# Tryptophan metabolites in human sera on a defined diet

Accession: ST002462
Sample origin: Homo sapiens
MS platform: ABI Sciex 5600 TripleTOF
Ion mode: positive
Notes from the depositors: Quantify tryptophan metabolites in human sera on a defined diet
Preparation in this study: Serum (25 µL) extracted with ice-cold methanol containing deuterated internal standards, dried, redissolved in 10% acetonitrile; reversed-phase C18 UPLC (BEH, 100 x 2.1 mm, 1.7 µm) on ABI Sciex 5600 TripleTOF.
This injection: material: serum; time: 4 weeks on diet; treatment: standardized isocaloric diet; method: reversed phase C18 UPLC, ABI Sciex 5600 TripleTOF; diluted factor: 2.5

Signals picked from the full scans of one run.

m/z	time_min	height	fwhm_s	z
80.055	10.58	4.3e2	46	-
124.097	10.58	3.0e2	32	-
313.178	10.58	2.4e2	28	-
251.154	10.58	1.5e2	28	-
223.156	10.58	1.4e2	23	-
307.185	10.58	1.3e2	55	-
163.091	10.58	1.2e2	110	-
251.193	10.58	7.8e1	16	-
99.052	10.58	6.6e1	64	-
270.306	10.58	6.3e1	16	-
279.188	10.66	4.7e2	16	-
332.256	10.66	4.5e2	23	-
355.215	10.66	2.4e2	14	-
294.275	10.66	2.0e2	46	-
393.340	10.66	1.9e2	16	-
348.255	10.66	1.8e2	11	-
392.333	10.66	1.7e2	64	-
229.240	10.66	1.5e2	32	-
383.337	10.66	1.3e2	37	-
267.151	10.66	8.9e1	23	-
209.175	10.70	1.1e2	23	-
354.301	10.73	2.6e2	23	-
325.200	10.73	1.1e2	16	-
343.248	10.73	9.8e1	14	-
261.138	10.77	3.9e2	9	-
383.211	10.77	3.6e2	7	-
157.084	10.81	4.2e2	9	-
153.105	10.81	3.5e2	14	-
107.094	10.81	3.0e2	14	-
135.092	10.81	2.6e2	9	-
302.174	10.81	1.2e2	21	-
258.128	10.85	1.9e2	12	-
317.182	10.85	1.5e2	23	-
310.147	10.85	1.4e2	16	-
278.277	10.85	6.6e1	18	-
367.340	10.89	1.9e2	18	-
349.259	10.89	1.4e2	18	-
209.137	10.89	8.5e1	32	-
265.170	10.89	8.5e1	18	-
274.120	10.89	7.2e1	14	-
99.956	10.89	6.7e1	25	-
134.084	10.89	5.3e1	12	-
128.962	10.93	4.9e2	7	-
98.969	10.93	4.7e2	30	-
89.946	10.93	3.9e2	30	-
126.973	10.93	3.6e2	34	-
118.096	10.93	3.0e2	30	-
115.974	10.93	3.0e2	32	-
213.131	10.93	2.9e2	16	-
150.142	10.93	2.8e2	21	-
373.142	10.93	2.8e2	53	-
190.952	10.93	2.7e2	34	-
143.972	10.93	2.6e2	7	-
364.252	10.93	2.5e2	28	-
100.964	10.93	2.5e2	34	-
323.220	10.93	2.3e2	16	-
141.971	10.93	2.2e2	9	-
274.303	10.93	2.1e2	14	-
141.004	10.93	2.1e2	14	-
349.225	10.93	2.0e2	9	-
114.981	10.93	1.7e2	32	-
136.124	10.93	1.6e2	39	-
110.017	10.93	1.2e2	21	-
241.130	10.93	1.1e2	14	-
237.192	10.93	1.1e2	23	-
84.051	10.93	1.1e2	7	-
163.127	10.93	1.0e2	41	-
219.157	10.93	8.5e1	21	-
158.018	10.93	7.2e1	28	-
87.948	10.93	5.4e1	9	-
117.945	10.96	5.1e2	32	-
329.231	10.96	3.1e2	16	-
108.090	10.96	2.9e2	32	-
145.943	10.96	2.9e2	34	-
373.263	10.96	2.4e2	14	-
186.974	10.96	2.4e2	30	-
69.049	10.96	2.1e2	28	-
425.261	10.96	1.7e2	16	-
253.205	10.96	1.6e2	12	-
127.050	10.96	1.2e2	55	-
195.156	10.96	1.2e2	51	-
142.979	10.96	1.0e2	28	-
94.072	10.96	9.9e1	23	-
151.125	10.96	9.5e1	18	-
103.964	10.96	8.9e1	28	-
182.979	10.96	7.6e1	28	-
323.180	10.96	7.2e1	28	-
302.241	11.00	3.8e2	16	-
237.136	11.00	3.0e2	11	-
236.964	11.00	2.1e2	30	-
138.990	11.00	1.3e2	16	-
101.971	11.00	1.2e2	18	-
85.947	11.00	1.0e2	28	-
147.128	11.00	6.3e1	18	-
315.213	11.04	2.7e2	14	-
229.238	11.04	1.3e2	28	-
157.981	11.04	9.5e1	41	-
167.087	11.04	8.2e1	23	-
126.067	11.04	6.6e1	25	-
115.102	11.04	6.1e1	18	-
144.996	11.04	5.4e1	18	-
80.055	11.12	4.5e2	21	-
249.175	11.12	3.4e2	9	-
311.180	11.12	2.1e2	46	-
404.286	11.12	1.8e2	18	-
348.252	11.12	1.4e2	21	-
447.341	11.12	1.3e2	18	-
122.975	11.12	1.2e2	30	-
129.064	11.12	1.0e2	28	-
61.011	11.12	9.8e1	46	-
414.316	11.12	8.6e1	32	-
309.241	11.12	8.0e1	18	-
157.098	11.12	7.5e1	41	-
74.065	11.12	7.0e1	46	-
158.097	11.12	6.4e1	18	-
170.113	11.12	6.1e1	16	-
109.073	11.12	6.0e1	28	-
100.083	11.12	5.8e1	18	-
144.010	11.12	5.1e1	14	-
243.184	11.16	2.8e2	18	-
114.101	11.16	2.5e2	16	-
187.079	11.16	2.2e2	18	-
234.118	11.16	1.8e2	25	-
104.017	11.16	1.6e2	28	-
169.102	11.16	1.5e2	23	-
124.975	11.19	5.3e2	32	-
124.098	11.19	3.1e2	32	-
240.221	11.19	1.5e2	18	-
185.134	11.19	1.2e2	30	-
155.121	11.19	1.1e2	62	-
135.128	11.19	1.0e2	30	-
271.183	11.19	9.9e1	28	-
140.105	11.19	7.2e1	23	-
200.094	11.19	6.6e1	32	-
167.933	11.19	6.1e1	28	-
389.295	11.27	5.7e2	28	1
235.157	11.27	3.6e2	14	-
253.169	11.27	3.4e2	18	-
237.171	11.27	3.0e2	16	-
277.173	11.27	2.6e2	21	-
136.074	11.27	2.4e2	34	-
195.121	11.27	1.3e2	32	-
325.236	11.27	1.2e2	14	-
276.261	11.27	1.1e2	23	-
267.150	11.27	7.9e1	23	-
223.086	11.27	6.9e1	32	-
110.970	11.27	5.5e1	32	-
207.159	11.31	3.9e2	14	-
251.153	11.31	2.4e2	9	-
293.170	11.31	1.3e2	23	-
183.118	11.31	8.8e1	23	-
239.262	11.31	8.4e1	18	-
384.341	11.35	2.0e2	23	-
357.231	11.35	1.8e2	16	-
245.105	11.35	1.7e2	16	-
367.312	11.35	1.7e2	18	-
353.232	11.35	1.6e2	41	-
137.144	11.35	6.2e1	14	-
332.317	11.39	1.4e2	14	-
339.305	11.39	1.3e2	14	-
351.341	11.39	1.3e2	55	-
395.374	11.39	1.3e2	37	-
459.341	11.39	1.3e2	14	-
270.306	11.39	7.6e1	18	-
416.263	11.42	3.9e2	11	-
427.284	11.42	1.3e2	18	-
433.330	11.46	4.2e2	18	-
411.342	11.46	1.7e2	14	-
214.112	11.46	1.6e2	11	-
281.204	11.46	1.5e2	51	-
317.181	11.46	1.4e2	16	-
225.280	11.46	1.2e2	28	-
428.373	11.46	1.2e2	9	-
285.200	11.46	1.2e2	16	-
171.163	11.46	1.0e2	12	-
229.241	11.46	9.9e1	16	-
309.202	11.50	2.6e2	34	-
478.355	11.50	1.4e2	21	-
74.065	11.50	6.9e1	23	-
223.119	11.50	6.5e1	32	-
101.068	11.50	6.4e1	30	-
98.991	11.50	4.4e1	18	-
445.295	11.54	4.7e2	14	-
366.266	11.54	3.8e2	28	-
221.175	11.54	3.6e2	12	-
355.108	11.54	3.0e2	7	-
213.168	11.54	2.3e2	14	-
169.103	11.54	2.0e2	9	-
177.180	11.54	1.9e2	9	-
352.350	11.54	1.7e2	69	-
309.239	11.54	1.5e2	9	-
293.208	11.54	1.5e2	11	-
283.148	11.54	1.5e2	14	-
167.089	11.54	1.4e2	14	-
387.280	11.54	1.3e2	14	-
209.138	11.54	1.3e2	51	-
315.212	11.54	1.3e2	14	-
337.200	11.54	1.2e2	23	-
261.157	11.54	1.1e2	14	-
292.258	11.58	2.5e2	28	-
359.243	11.58	1.1e2	14	-
234.115	11.58	9.8e1	37	-
381.233	11.58	8.9e1	28	-
188.075	11.58	7.0e1	14	-
375.306	11.62	2.7e2	9	-
237.137	11.62	2.1e2	14	-
411.282	11.62	2.0e2	21	-
179.123	11.62	1.9e2	11	-
323.180	11.62	1.3e2	28	-
144.117	11.62	1.2e2	14	-
137.107	11.62	8.4e1	21	-
191.124	11.62	8.3e1	28	-
419.364	11.65	8.5e1	21	-
117.944	11.69	5.8e2	23	-
175.165	11.69	5.6e2	9	-
118.096	11.69	5.0e2	14	-
98.969	11.69	4.9e2	21	-
477.352	11.69	4.5e2	32	-
295.182	11.69	3.9e2	23	-
241.206	11.69	3.8e2	11	-
119.096	11.69	3.1e2	14	-
372.144	11.69	3.1e2	25	-
401.298	11.69	3.1e2	14	-
393.338	11.69	3.0e2	37	-
109.109	11.69	3.0e2	14	-
281.201	11.69	3.0e2	16	-
455.374	11.69	2.9e2	16	-
249.173	11.69	2.7e2	14	-
441.297	11.69	2.5e2	16	-
135.128	11.69	2.5e2	11	-
208.965	11.69	2.5e2	23	-
128.963	11.69	2.4e2	23	-
97.961	11.69	2.3e2	14	-
194.181	11.69	2.2e2	11	-
104.016	11.69	2.1e2	11	-
113.045	11.69	2.0e2	14	-
351.217	11.69	1.9e2	18	-
465.497	11.69	1.8e2	16	-
239.261	11.69	1.6e2	60	-
122.974	11.69	1.5e2	18	-
213.133	11.69	1.5e2	18	-
308.254	11.69	1.4e2	25	-
221.139	11.69	1.3e2	41	-
149.147	11.69	1.2e2	25	-
203.073	11.69	1.1e2	21	-
258.126	11.69	1.1e2	16	-
97.071	11.69	1.0e2	14	-
349.232	11.69	9.5e1	18	-
123.109	11.69	9.4e1	21	-
147.129	11.69	9.3e1	14	-
321.164	11.69	9.1e1	41	-
111.089	11.69	8.9e1	18	-
102.099	11.69	8.7e1	18	-
94.072	11.69	8.2e1	21	-
343.250	11.73	3.2e2	30	-
212.188	11.73	3.0e2	14	-
244.217	11.73	2.4e2	14	-
155.120	11.73	1.4e2	32	-
129.078	11.77	5.3e2	11	-
345.249	11.77	3.8e2	11	-
151.123	11.77	3.2e2	18	-
293.207	11.77	2.0e2	14	-
400.305	11.77	1.7e2	23	-
353.357	11.77	1.6e2	34	-
194.135	11.81	5.5e2	9	-
278.277	11.81	4.4e2	18	-
279.263	11.81	2.5e2	14	-
270.233	11.81	2.2e2	14	-
383.334	11.81	1.2e2	18	-
142.979	11.81	7.7e1	21	-
137.073	11.81	6.0e1	21	-
274.117	11.85	2.1e2	23	-
301.177	11.85	1.5e2	30	-
465.501	11.85	1.0e2	9	-
382.265	11.85	1.0e2	37	-
185.134	11.88	5.7e2	9	-
223.087	11.88	3.0e2	23	-
253.206	11.88	2.6e2	60	-
381.356	11.88	2.1e2	9	-
422.316	11.88	1.4e2	14	-
219.158	11.88	1.2e2	32	-
199.187	11.92	8.1e1	28	-
262.206	11.96	5.2e2	28	-
395.294	11.96	2.7e2	16	-
466.349	11.96	2.5e2	16	-
379.250	11.96	9.1e1	14	-
300.175	12.04	4.9e2	11	-
278.278	12.04	4.3e2	9	-
358.335	12.04	4.2e2	11	-
478.350	12.04	3.6e2	18	-
341.132	12.04	2.9e2	126	-
338.232	12.04	2.4e2	18	-
295.277	12.04	2.2e2	23	-
255.185	12.04	2.1e2	48	-
247.157	12.04	1.6e2	25	-
319.225	12.04	1.5e2	18	-
451.323	12.04	1.4e2	16	-
351.214	12.04	1.4e2	23	-
412.821	12.04	8.7e1	28	-
337.235	12.08	2.0e2	23	-
355.110	12.08	1.5e2	51	-
325.198	12.11	5.7e2	9	-
315.168	12.11	4.5e2	14	-
441.297	12.11	4.2e2	14	-
167.123	12.11	2.9e2	14	-
193.141	12.11	2.6e2	69	-
149.108	12.11	2.5e2	28	-
381.230	12.11	2.0e2	18	-
399.300	12.11	1.6e2	18	-
373.141	12.11	1.2e2	32	-
111.053	12.11	1.1e2	18	-
241.204	12.15	1.6e2	18	-
270.308	12.15	1.4e2	30	-
293.167	12.15	1.3e2	14	-
367.338	12.19	2.6e2	32	-
365.318	12.19	2.5e2	12	-
239.114	12.19	2.3e2	53	-
239.188	12.19	2.0e2	28	-
354.289	12.19	1.8e2	14	-
97.962	12.19	1.6e2	25	-
336.166	12.19	1.5e2	21	-
327.115	12.19	1.4e2	23	-
181.103	12.19	1.3e2	14	-
81.076	12.19	1.1e2	21	-
113.069	12.19	1.0e2	16	-
227.187	12.23	5.8e2	12	-
220.134	12.23	4.2e2	21	-
348.253	12.23	3.5e2	32	-
351.217	12.23	3.1e2	14	-
199.114	12.23	2.9e2	23	-
393.265	12.23	2.5e2	18	-
399.308	12.23	2.4e2	16	-
267.188	12.23	2.3e2	18	-
213.131	12.23	2.1e2	16	-
372.144	12.23	2.0e2	44	-
223.119	12.23	1.9e2	16	-
209.100	12.23	1.7e2	23	-
179.161	12.23	1.7e2	23	-
311.182	12.23	1.6e2	51	-
265.172	12.23	1.5e2	14	-
197.138	12.23	1.5e2	23	-
235.154	12.23	1.4e2	34	-
195.149	12.23	1.4e2	16	-
151.126	12.23	1.2e2	32	-
421.266	12.23	1.1e2	18	-
163.128	12.23	1.0e2	21	-
329.196	12.23	9.5e1	12	-
440.319	12.27	4.8e2	14	-
217.127	12.27	4.6e2	21	-
323.218	12.27	4.1e2	23	-
297.200	12.27	2.8e2	34	-
251.189	12.27	2.7e2	14	-
368.280	12.27	2.4e2	23	-
307.184	12.27	2.1e2	18	-
100.965	12.27	1.9e2	21	-
276.260	12.27	1.8e2	46	-
69.998	12.27	1.7e2	41	-
301.178	12.27	1.6e2	32	-
363.115	12.27	1.2e2	28	-
103.964	12.27	9.6e1	16	-
223.153	12.27	8.2e1	28	-
80.055	12.34	4.6e2	21	-
491.375	12.34	4.4e2	16	-
425.359	12.34	3.7e2	14	-
484.351	12.34	3.4e2	16	-
349.231	12.34	3.4e2	28	-
308.254	12.34	3.1e2	21	-
469.390	12.34	1.8e2	14	-
171.157	12.34	8.8e1	32	-
359.280	12.38	5.9e2	18	-
251.263	12.38	5.7e2	14	-
314.303	12.38	5.5e2	18	-
91.061	12.38	5.4e2	11	-
404.316	12.38	4.7e2	16	-
492.377	12.38	4.6e2	11	-
173.095	12.38	4.4e2	32	-
179.124	12.38	4.1e2	14	-
393.340	12.38	3.6e2	7	-
398.356	12.38	3.1e2	28	-
117.969	12.38	3.1e2	21	-
140.081	12.38	3.1e2	30	-
217.179	12.38	3.0e2	7	-
365.236	12.38	3.0e2	16	-
335.216	12.38	2.8e2	28	-
128.964	12.38	2.3e2	30	-
267.151	12.38	1.7e2	16	-
240.221	12.38	8.0e1	32	-
171.117	12.42	4.9e2	14	-
277.246	12.42	3.2e2	34	-
396.355	12.42	3.0e2	9	-
343.250	12.42	1.3e2	18	-
323.185	12.42	1.3e2	51	-
153.105	12.42	1.0e2	23	-
253.168	12.46	5.3e2	18	-
215.148	12.46	3.2e2	11	-
213.169	12.46	2.8e2	30	-
199.189	12.46	2.8e2	11	-
410.317	12.46	2.8e2	16	-
236.194	12.46	2.0e2	23	-
242.308	12.46	2.0e2	21	-
